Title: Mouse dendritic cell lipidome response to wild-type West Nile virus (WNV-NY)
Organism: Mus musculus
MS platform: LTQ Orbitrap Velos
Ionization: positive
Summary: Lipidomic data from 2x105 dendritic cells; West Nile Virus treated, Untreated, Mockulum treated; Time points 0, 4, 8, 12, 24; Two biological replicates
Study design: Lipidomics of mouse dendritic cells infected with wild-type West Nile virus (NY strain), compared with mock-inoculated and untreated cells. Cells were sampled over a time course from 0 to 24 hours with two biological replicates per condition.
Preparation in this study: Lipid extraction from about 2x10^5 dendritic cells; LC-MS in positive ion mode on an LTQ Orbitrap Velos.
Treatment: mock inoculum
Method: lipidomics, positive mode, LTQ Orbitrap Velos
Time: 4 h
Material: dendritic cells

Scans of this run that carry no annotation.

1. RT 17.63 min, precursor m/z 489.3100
strong (>30%): 432.2723 433.2552
medium (5-30%): 376.1841 377.1760
weak (<5%): 375.1729 431.1956 434.1848

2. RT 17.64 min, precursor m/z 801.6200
strong (>30%): 219.1557
medium (5-30%): 203.1985 727.8301 728.5013 745.5496 746.4277 783.8236 784.6538
weak (<5%): 313.2909 314.3015 315.3640 487.5283 559.5906 672.2771

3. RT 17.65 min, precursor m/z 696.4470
strong (>30%): 487.2856
medium (5-30%): 210.0618 431.1982
weak (<5%): 175.0304 193.0568 375.1509 486.1534 549.2584 641.2339 643.5070 661.3793 678.4162 679.4450

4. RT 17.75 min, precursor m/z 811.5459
strong (>30%): 325.1979 487.2402
medium (5-30%): 290.1600 294.2836 375.1439 431.2140
weak (<5%): 212.0718 272.2550 277.2103 289.1622 307.2169 313.3428 488.1501

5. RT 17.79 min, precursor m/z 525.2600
strong (>30%): 525.2581
weak (<5%): 469.1221

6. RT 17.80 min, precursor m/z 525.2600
strong (>30%): 469.1278
medium (5-30%): 470.0501 507.3751
weak (<5%): 283.1925 285.2924 339.3290 384.0864 413.1969 435.4851 467.3427 479.4396 493.0580 504.6532 508.4097

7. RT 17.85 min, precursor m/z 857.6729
strong (>30%): 313.3103 799.6251
medium (5-30%): 545.4303 798.7257 802.3151
weak (<5%): 314.2606 325.2686 371.2271 487.4215 605.1723 797.1534 814.5891 839.4254 845.7139

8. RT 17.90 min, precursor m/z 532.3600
strong (>30%): 375.1762 431.2393 487.3025
medium (5-30%): 532.3610
weak (<5%): 319.1122

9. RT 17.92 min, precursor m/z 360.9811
strong (>30%): 116.0542 231.9733 360.9813
medium (5-30%): 117.0576 118.0499 229.9753 241.9689
weak (<5%): 154.0130 213.9619 230.9784 239.9711 285.0369

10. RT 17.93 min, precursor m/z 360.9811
strong (>30%): 116.0556 305.1223 333.1019 343.2419
medium (5-30%): 88.1141 117.0640 213.9153 285.0389 297.3256 303.1108 325.3188 329.2604 342.2925 344.4080

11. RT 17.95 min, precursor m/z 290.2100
strong (>30%): 194.0912 262.1752 272.2177 273.2722
medium (5-30%): 119.1128 152.0487 160.1580 178.1622 179.0972 180.1351 188.1205 192.1112 206.1911 255.1489

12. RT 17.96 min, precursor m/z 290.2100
strong (>30%): 194.0940 262.1910 272.2742 273.2807
medium (5-30%): 119.1175 147.1375 152.1481 160.1547 178.1337 188.1593 192.1195 206.0988 237.2656 255.1840

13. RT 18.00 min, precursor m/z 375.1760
strong (>30%): 263.0499 319.1130 375.1763

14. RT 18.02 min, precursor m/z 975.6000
strong (>30%): 375.1443 376.1194 432.2135 487.2772 488.2805 489.2522
medium (5-30%): 263.0016 319.0703 320.1406 377.1603 431.2023 433.2537
weak (<5%): 264.0382 489.9457

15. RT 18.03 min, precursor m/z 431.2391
strong (>30%): 319.1127 375.1761
medium (5-30%): 263.0498
weak (<5%): 431.2368

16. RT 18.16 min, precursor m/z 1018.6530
strong (>30%): 531.2697 532.3472
medium (5-30%): 506.4862 510.4502 683.6777 984.4032 1000.7172 1001.6375
weak (<5%): 515.3817 533.2540 670.4625

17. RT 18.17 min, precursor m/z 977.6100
strong (>30%): 376.1561 377.1716 432.3250 433.2442 488.3317 489.3334 490.3312
medium (5-30%): 375.1743 378.1344 431.2839 434.2212 487.4864 491.3871 921.5804

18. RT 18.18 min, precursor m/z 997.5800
strong (>30%): 509.3394 510.3086 511.3605
weak (<5%): 512.4625

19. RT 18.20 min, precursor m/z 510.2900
strong (>30%): 453.2933
medium (5-30%): 454.2561

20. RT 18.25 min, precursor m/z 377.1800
strong (>30%): 264.0530 265.0552 320.1163 321.1186 377.1823
medium (5-30%): 263.0493 319.1118
weak (<5%): 375.1530

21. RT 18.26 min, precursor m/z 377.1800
strong (>30%): 320.0964
medium (5-30%): 319.1447 321.0860
weak (<5%): 263.0093 264.0266

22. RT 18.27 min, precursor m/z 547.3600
strong (>30%): 302.0938 333.7930 375.1593 376.1717 384.2307 431.2285 474.7618
medium (5-30%): 100.9464 124.0925 151.9951 184.8861 193.9535 340.0932 405.1777

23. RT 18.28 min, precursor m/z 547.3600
strong (>30%): 487.3142 488.3198
medium (5-30%): 432.3933 489.1832 491.2937 529.2788
weak (<5%): 311.2066 431.3459 435.1487 504.3324 505.3603 515.4125 519.4156 530.4321

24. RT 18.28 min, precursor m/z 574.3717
strong (>30%): 375.1769 431.2404 487.3029
medium (5-30%): 319.1062 376.1652 432.2229
weak (<5%): 167.1538 298.7304 299.3130 317.2236 377.1804 432.6837 454.9182 469.8712

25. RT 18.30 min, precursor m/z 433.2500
strong (>30%): 377.0877
medium (5-30%): 244.9553 279.0867 320.9922 376.1919
weak (<5%): 159.0573 215.0928 222.9912 227.0374 319.0334 322.8995 375.3655 377.8268 415.3838

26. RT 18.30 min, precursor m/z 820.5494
strong (>30%): 375.1758 431.2391
medium (5-30%): 263.2396 280.2666 319.1115 487.3024
weak (<5%): 245.2297 316.2424

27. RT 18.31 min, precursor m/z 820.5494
strong (>30%): 280.2159 334.2227 431.2417 487.2928
medium (5-30%): 245.1722 263.2785 316.2566 375.1414
weak (<5%): 298.3210 319.0858 335.0573 430.4370 488.1714 803.4757

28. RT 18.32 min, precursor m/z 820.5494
strong (>30%): 280.2289 334.1862 431.2438 487.2740
medium (5-30%): 245.1612 263.1945 316.2071 375.1675
weak (<5%): 298.2661 334.8770 430.3742 487.9445 803.4604

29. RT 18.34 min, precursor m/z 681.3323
strong (>30%): 195.0381
medium (5-30%): 116.9691 309.8183 357.4021 375.1547 376.1603 431.2296 474.7792 547.2260 562.0555 631.1713
weak (<5%): 98.1168

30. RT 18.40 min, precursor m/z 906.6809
strong (>30%): 889.6118
medium (5-30%): 233.0568 291.1221 349.2306 407.2608 465.2691 523.5236 581.3099
weak (<5%): 541.5078 599.4847 639.5459 657.3491 697.5233 831.6854

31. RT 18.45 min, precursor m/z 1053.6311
strong (>30%): 509.3214 545.3145 567.3885 675.3516 683.3043 729.4677 995.5408 997.8820 1009.4514 1035.5970 1036.7130
medium (5-30%): 291.1341 818.4493 1007.4415

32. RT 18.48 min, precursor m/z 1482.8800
strong (>30%): 995.8247 996.6501 1427.2633
medium (5-30%): 884.6974 1425.9012 1463.9570
weak (<5%): 940.3115

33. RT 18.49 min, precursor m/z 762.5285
strong (>30%): 487.2963
medium (5-30%): 276.1962 375.1506 431.2342
weak (<5%): 259.2050 488.0932 745.4186

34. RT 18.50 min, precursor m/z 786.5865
strong (>30%): 282.2823 375.1768 431.2392
medium (5-30%): 247.2452 265.2556 487.3016
weak (<5%): 97.1019 142.1231 184.0744 185.0217 260.9947 319.1057 376.1779 451.1468

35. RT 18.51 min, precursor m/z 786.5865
strong (>30%): 282.2718 300.2798
medium (5-30%): 265.2709 487.3299 768.7056
weak (<5%): 247.2400 283.0770 298.2703 299.3369 375.3458 431.3496 488.4714 767.9630

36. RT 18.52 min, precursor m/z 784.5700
strong (>30%): 298.2288
medium (5-30%): 487.3972 728.5594 766.5452
weak (<5%): 207.1570 245.1471 263.2724 281.2839 299.2405 431.3051 765.0804

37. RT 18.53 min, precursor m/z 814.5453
strong (>30%): 325.2570 326.3539 487.3474 488.3481 629.8362 651.5764 676.4846 771.3884 796.7004 797.5383
medium (5-30%): 221.1520 689.6252 780.7025 807.0492

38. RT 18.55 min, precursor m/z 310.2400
strong (>30%): 181.0602 237.0750 292.2000 293.1911
medium (5-30%): 156.1162 256.2616 275.2325 278.2224
weak (<5%): 138.1523 155.1785 172.1852 235.7836 255.2383 264.1521

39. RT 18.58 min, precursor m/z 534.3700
strong (>30%): 376.1798 377.1815 432.2419 433.2445 489.3088
medium (5-30%): 375.1476 375.1821 431.2299 488.3109 534.3628
weak (<5%): 192.8600 194.0113 265.1224 345.6748

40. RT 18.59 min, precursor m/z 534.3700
strong (>30%): 488.3521 489.3138
medium (5-30%): 431.3086 432.2422 433.2301 487.5242
weak (<5%): 376.2412

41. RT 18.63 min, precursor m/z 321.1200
strong (>30%): 264.0529 265.0551 321.1188
weak (<5%): 263.0477 296.0774

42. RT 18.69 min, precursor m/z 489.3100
strong (>30%): 432.2951 433.2547
medium (5-30%): 376.1942 377.2082
weak (<5%): 375.1971 431.3662 433.9831

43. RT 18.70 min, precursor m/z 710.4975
strong (>30%): 224.2033 375.1758
medium (5-30%): 431.2372
weak (<5%): 106.0023 169.2006 185.0262 217.9294 269.0385 290.9070 302.9359 321.3706 432.2250 437.4411 509.3161

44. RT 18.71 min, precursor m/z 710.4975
strong (>30%): 224.1660 487.2838
medium (5-30%): 431.2373
weak (<5%): 224.9889 375.2493 488.8083

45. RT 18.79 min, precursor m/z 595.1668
strong (>30%): 335.1342 539.0815 565.1572
medium (5-30%): 271.1838 279.0831 388.9634 406.9876 483.0383 509.0882
weak (<5%): 215.0789 222.9842 243.1346 539.7562 565.8334

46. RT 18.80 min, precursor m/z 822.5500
strong (>30%): 375.1760 431.2386
medium (5-30%): 263.2404 280.2668 319.1128 376.1794 377.1829 432.2407 433.2465 487.2997
weak (<5%): 205.7969 245.2290 281.2703 299.9307

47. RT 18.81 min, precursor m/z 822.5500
strong (>30%): 280.2108 336.2411 431.2054 487.2767
medium (5-30%): 245.2372 263.2684 281.2171 318.2533 334.2623 335.2277 375.1574 432.2847 488.2860 489.3059

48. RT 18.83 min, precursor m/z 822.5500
strong (>30%): 280.2376 336.2345 431.2144 487.3345
medium (5-30%): 245.2434 263.2049 281.2419 318.2876 334.2238 335.3069 375.2028 432.3061 488.3777 489.3475

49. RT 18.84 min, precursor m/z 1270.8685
strong (>30%): 784.6362 1214.9644 1252.9283
medium (5-30%): 709.2208 741.5593 783.5206 1214.1869 1238.9277
weak (<5%): 1253.9658

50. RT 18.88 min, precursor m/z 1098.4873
strong (>30%): 590.3135 1080.4750 1081.5232
medium (5-30%): 488.5273 531.4493 573.5502 823.7242 1010.4706 1013.7750 1038.8190 1040.5118 1043.5479 1055.2885 1089.0751

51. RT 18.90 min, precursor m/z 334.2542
strong (>30%): 280.2577 316.2440
medium (5-30%): 298.2527
weak (<5%): 263.2477 278.9256 281.2989 317.3344

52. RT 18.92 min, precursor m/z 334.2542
strong (>30%): 280.3079 316.2573
medium (5-30%): 298.2834
weak (<5%): 263.3198 279.2328 317.2533

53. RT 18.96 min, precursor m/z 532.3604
strong (>30%): 375.1762 431.2391 487.3023
medium (5-30%): 532.3606
weak (<5%): 319.1113

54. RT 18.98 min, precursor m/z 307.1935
strong (>30%): 275.1328 290.2033
medium (5-30%): 219.0632 289.1894
weak (<5%): 247.2296 251.0731 262.2272 271.2650 272.2375 275.9215 279.2404

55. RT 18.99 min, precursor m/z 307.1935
strong (>30%): 275.1201 290.1891
medium (5-30%): 219.0709 289.1808
weak (<5%): 247.2112 251.1721 271.2226 272.3318 279.2625 291.0070

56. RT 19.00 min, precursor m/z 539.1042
strong (>30%): 223.0544 539.1058
medium (5-30%): 260.9951 279.1174 483.0426
weak (<5%): 143.0870 159.0822 163.0174 215.1454 241.0652 321.0322 327.0427 407.0097 509.0944

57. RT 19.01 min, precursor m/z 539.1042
strong (>30%): 223.0324 483.0692
medium (5-30%): 279.1072
weak (<5%): 204.9983 215.1139 484.1009 509.1192 521.2867 522.1790

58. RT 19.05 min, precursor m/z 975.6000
strong (>30%): 375.1682 376.1876 432.2566 487.3586 488.3513 489.4046
medium (5-30%): 319.0911 320.1101 377.2181 431.2410 433.3538
weak (<5%): 263.0738 264.0913 321.2227

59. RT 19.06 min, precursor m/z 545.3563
strong (>30%): 104.1082 184.0754
medium (5-30%): 105.1116 185.0792 375.1608 431.2271 504.3221 527.3373 545.3494
weak (<5%): 226.0352 235.1530 359.1214 373.1373 476.2338

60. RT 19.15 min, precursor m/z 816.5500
strong (>30%): 487.4026 798.8362 799.7463 816.5450
medium (5-30%): 329.2711 488.2637 510.5924 627.5944 639.4540 671.7665 675.4958 723.1351 771.4056 797.6340

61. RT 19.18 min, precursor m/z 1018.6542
strong (>30%): 531.3756 532.4080
medium (5-30%): 675.8613
weak (<5%): 441.5307 533.8923 575.4961 620.5997 641.6644 902.2960 945.2814 963.7817 969.5422 974.5986

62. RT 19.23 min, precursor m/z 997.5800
strong (>30%): 509.3959 510.3264 511.2868
weak (<5%): 266.1439 454.3789 512.3079 682.4832 885.4684 940.6359 941.4188 953.6543 958.0649 973.2495 980.0853

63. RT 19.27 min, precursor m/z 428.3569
strong (>30%): 98.9853
medium (5-30%): 90.0528 149.0449 166.8400 195.7660 208.9553 226.0359 258.9802 315.1941 316.1997 332.8763 357.2383 372.2596 375.1623

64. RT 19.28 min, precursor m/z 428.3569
strong (>30%): 299.2504 318.8433 341.0150 355.1693 372.2595 410.4086 411.3462
medium (5-30%): 243.0975 353.7606 370.3433 371.2503 373.2534 382.3435 383.3767

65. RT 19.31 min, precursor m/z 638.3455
strong (>30%): 582.2521
medium (5-30%): 393.0901 394.0938 525.1856 526.1885 581.2478
weak (<5%): 337.0276 338.0312 451.1691 470.1254

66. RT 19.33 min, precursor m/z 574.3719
strong (>30%): 375.1759 431.2382 487.3015
medium (5-30%): 376.1622 518.3477
weak (<5%): 107.0661 126.0898 319.1177 366.4057 383.0597 436.3962 453.8010 477.4825 493.8350

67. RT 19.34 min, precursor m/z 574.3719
strong (>30%): 487.2824
medium (5-30%): 431.3294 516.2863 518.4143 529.3610 539.3759 557.3915
weak (<5%): 369.2309 425.1557 471.3496 497.3306 501.3972 556.3922 565.4388

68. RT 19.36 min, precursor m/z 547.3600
strong (>30%): 104.1082 133.0875 184.0752 185.0789 186.0800 432.2459
medium (5-30%): 105.1116 165.0914 187.0822 292.2374 366.9037 375.1572 376.1861 431.2334

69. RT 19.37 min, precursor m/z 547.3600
strong (>30%): 487.3050 529.4673 530.4108
medium (5-30%): 488.3041 547.3680
weak (<5%): 404.2282 427.4196 431.2148 483.9176 491.3177 501.8431 502.4738 515.3610 538.3917

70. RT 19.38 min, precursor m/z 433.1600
strong (>30%): 377.1341
medium (5-30%): 279.1360 320.9833 376.1627 433.1646
weak (<5%): 215.1290 222.9766 244.9505 322.9193 335.1542 375.4376 378.1260 415.2306 416.4737

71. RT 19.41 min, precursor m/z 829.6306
strong (>30%): 531.2817 532.3124
medium (5-30%): 811.6566
weak (<5%): 219.2264 383.9978 509.2998 623.4522 744.3986 770.4086 773.3933 812.6415 813.5509 814.5813 820.2885

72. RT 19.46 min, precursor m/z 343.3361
strong (>30%): 93.9805 95.8936 101.0053 116.1338 125.1243 137.1331 150.9126 245.2301 264.0482 277.7475 284.0708

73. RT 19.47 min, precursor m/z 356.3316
strong (>30%): 285.0130 286.0133
medium (5-30%): 91.0588 268.0030 287.0101 320.2591
weak (<5%): 189.1840 218.8234

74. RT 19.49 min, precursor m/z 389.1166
strong (>30%): 331.1787 332.1158 333.1170 361.2139 371.3108
medium (5-30%): 215.0801 271.1460 297.1444 329.2294 343.3206 344.3477 353.3079 357.2726 372.3102

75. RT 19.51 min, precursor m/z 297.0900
strong (>30%): 279.2020 281.0518
medium (5-30%): 225.1282 261.1790 280.3283
weak (<5%): 169.1167 189.2393 207.2326 233.2277 241.1504 243.2817 244.3034 262.2252 278.3190

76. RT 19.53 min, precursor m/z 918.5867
strong (>30%): 862.6035 883.6376 901.4886
medium (5-30%): 402.3922 432.2586 622.1980 700.5228 756.1747 787.2782 800.7781 834.4326 880.5610 886.3633 900.4821

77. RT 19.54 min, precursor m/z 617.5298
strong (>30%): 320.2513
medium (5-30%): 525.0739 559.4194 585.3932 599.4922 600.5946
weak (<5%): 131.1645 309.2457 335.2504 491.3767 572.0154 573.4691 582.4937 609.0013

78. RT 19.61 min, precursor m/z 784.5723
strong (>30%): 298.2283 766.4222
medium (5-30%): 280.2023 431.3413 487.2788 728.4990
weak (<5%): 245.2763 263.2956 281.2646 298.9914 658.5333 764.6097 767.1377

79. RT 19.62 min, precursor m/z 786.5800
strong (>30%): 298.2414 299.2094 768.5779
medium (5-30%): 263.2600 280.3097 281.1985 282.2213 300.2599 487.3448 488.3907 489.2945 730.5625 767.7710 769.5101

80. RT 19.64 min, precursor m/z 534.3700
strong (>30%): 488.3235 489.2766
medium (5-30%): 431.2688 432.2542 433.2398 487.5587
weak (<5%): 376.1967 489.9891

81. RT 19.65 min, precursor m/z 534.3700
strong (>30%): 488.3271 489.2850
medium (5-30%): 431.2792 432.2553 433.2516
weak (<5%): 376.2431 489.8891

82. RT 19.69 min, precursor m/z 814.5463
strong (>30%): 515.2556 516.4266 656.4263 769.2294 777.5096 797.5079
medium (5-30%): 311.3779 431.4024 487.3239 542.5308 629.7173 779.7078 787.6742 795.6909

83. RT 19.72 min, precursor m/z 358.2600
strong (>30%): 116.0542 229.9754
medium (5-30%): 239.9699 286.0150 287.0110 288.0099 320.2598 341.2712 358.2558
weak (<5%): 123.8756 151.0535 158.8259 219.8754 260.9783

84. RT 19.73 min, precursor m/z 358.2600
strong (>30%): 309.2583
medium (5-30%): 270.0334 313.2921 320.3581 341.3257
weak (<5%): 268.1995 269.2794 281.3257 299.2629 303.3140 307.7297 310.0998 326.3109 342.1918

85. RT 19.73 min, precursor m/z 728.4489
strong (>30%): 168.1460 277.8455 392.8220 565.9739 608.7057

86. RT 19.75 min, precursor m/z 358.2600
strong (>30%): 309.2119
medium (5-30%): 340.1915 341.1924
weak (<5%): 191.1448 269.1429 270.0966 282.1402 299.3536 313.3684 322.2762 330.2246 342.2667

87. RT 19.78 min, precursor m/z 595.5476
strong (>30%): 163.0171 263.2405 280.2667 407.0093 539.1046 565.1569 566.1551
medium (5-30%): 108.0457 163.1137 245.2293 279.1181 281.2526 298.2785 299.2625

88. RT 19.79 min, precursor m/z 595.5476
strong (>30%): 280.2621 298.2310 539.1740 565.2899 578.5363
medium (5-30%): 279.2220 316.3026 335.2451 389.1392 483.1372 503.0534 509.1700 566.1862 577.3785

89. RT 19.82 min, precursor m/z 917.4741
strong (>30%): 431.2230 899.5331 900.5605
medium (5-30%): 305.2072 477.4229 487.3234 621.4001 665.3975 673.7983 711.3988 740.5842 801.5931 814.7986 861.4000

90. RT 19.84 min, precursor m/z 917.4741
strong (>30%): 431.2300 899.3734
medium (5-30%): 459.4971 531.4654 665.4772 696.2025 711.4382 730.8624 800.2848 821.1946 844.7000 885.6454 900.5938 909.3639

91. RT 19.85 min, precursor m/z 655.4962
strong (>30%): 599.2238 638.3534
medium (5-30%): 369.3006 543.1666 600.3027 637.6298 639.3680
weak (<5%): 155.0927 172.0775 464.2497 545.4598 595.2957 627.3585 636.8036
